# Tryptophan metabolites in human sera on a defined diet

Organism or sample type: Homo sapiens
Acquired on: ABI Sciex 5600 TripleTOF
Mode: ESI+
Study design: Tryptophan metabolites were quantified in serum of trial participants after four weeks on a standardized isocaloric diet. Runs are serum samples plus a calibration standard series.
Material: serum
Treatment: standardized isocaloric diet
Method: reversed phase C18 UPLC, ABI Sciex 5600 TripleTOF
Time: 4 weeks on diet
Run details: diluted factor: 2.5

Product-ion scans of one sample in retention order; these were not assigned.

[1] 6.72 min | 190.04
Mz = 70.91; height = 89
Mz = 72.90; height = 45
Mz = 89.90; height = 100

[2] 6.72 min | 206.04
Mz = 55.91; height = 38
Mz = 72.90; height = 100
Mz = 89.89; height = 95

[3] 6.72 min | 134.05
Mz = 57.90; height = 100
Mz = 64.90; height = 47
Mz = 70.91; height = 55
Mz = 74.90; height = 42
Mz = 88.99; height = 13
Mz = 92.86; height = 7
Mz = 115.91; height = 7
Mz = 134.01; height = 52

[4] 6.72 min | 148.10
Mz = 56.94; height = 100

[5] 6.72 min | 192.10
Mz = 56.91; height = 16
Mz = 70.03; height = 11
Mz = 72.90; height = 30
Mz = 77.00; height = 15
Mz = 100.88; height = 35
Mz = 132.84; height = 100
Mz = 145.86; height = 10
Mz = 160.84; height = 17
Mz = 173.86; height = 29
Mz = 174.07; height = 46

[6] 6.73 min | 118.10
Mz = 55.90; height = 31
Mz = 58.04; height = 100
Mz = 59.90; height = 47
Mz = 71.90; height = 17
Mz = 72.90; height = 90
Mz = 76.90; height = 22
Mz = 89.90; height = 25
Mz = 91.01; height = 41
Mz = 118.01; height = 35
Mz = 118.03; height = 60

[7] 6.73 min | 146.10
Mz = 55.91; height = 8
Mz = 56.91; height = 8
Mz = 65.01; height = 17
Mz = 72.90; height = 7
Mz = 89.00; height = 16
Mz = 90.00; height = 11
Mz = 91.01; height = 100
Mz = 117.00; height = 27
Mz = 118.01; height = 89
Mz = 145.99; height = 20

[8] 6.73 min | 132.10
Mz = 55.91; height = 12
Mz = 56.02; height = 20
Mz = 71.89; height = 13
Mz = 72.90; height = 100
Mz = 72.91; height = 14
Mz = 73.90; height = 23
Mz = 86.06; height = 10
Mz = 89.89; height = 50
Mz = 90.86; height = 5

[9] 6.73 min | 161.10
Mz = 55.90; height = 22
Mz = 55.91; height = 11
Mz = 57.91; height = 100
Mz = 72.90; height = 25
Mz = 74.89; height = 13
Mz = 74.90; height = 51
Mz = 84.92; height = 40
Mz = 98.91; height = 44
Mz = 160.99; height = 19

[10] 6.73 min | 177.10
Mz = 55.91; height = 69
Mz = 56.91; height = 16
Mz = 71.89; height = 16
Mz = 72.90; height = 100
Mz = 89.90; height = 15
Mz = 94.85; height = 20
Mz = 96.91; height = 31
Mz = 116.87; height = 22
Mz = 117.88; height = 40
Mz = 128.89; height = 14

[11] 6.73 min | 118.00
Mz = 55.91; height = 34
Mz = 58.04; height = 68
Mz = 59.04; height = 22
Mz = 59.90; height = 39
Mz = 71.89; height = 41
Mz = 72.90; height = 100
Mz = 76.90; height = 31
Mz = 91.01; height = 81
Mz = 118.01; height = 16
Mz = 118.03; height = 30

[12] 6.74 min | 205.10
Mz = 55.90; height = 23
Mz = 55.91; height = 16
Mz = 65.00; height = 84
Mz = 72.90; height = 18
Mz = 81.03; height = 19
Mz = 89.00; height = 59
Mz = 145.03; height = 100
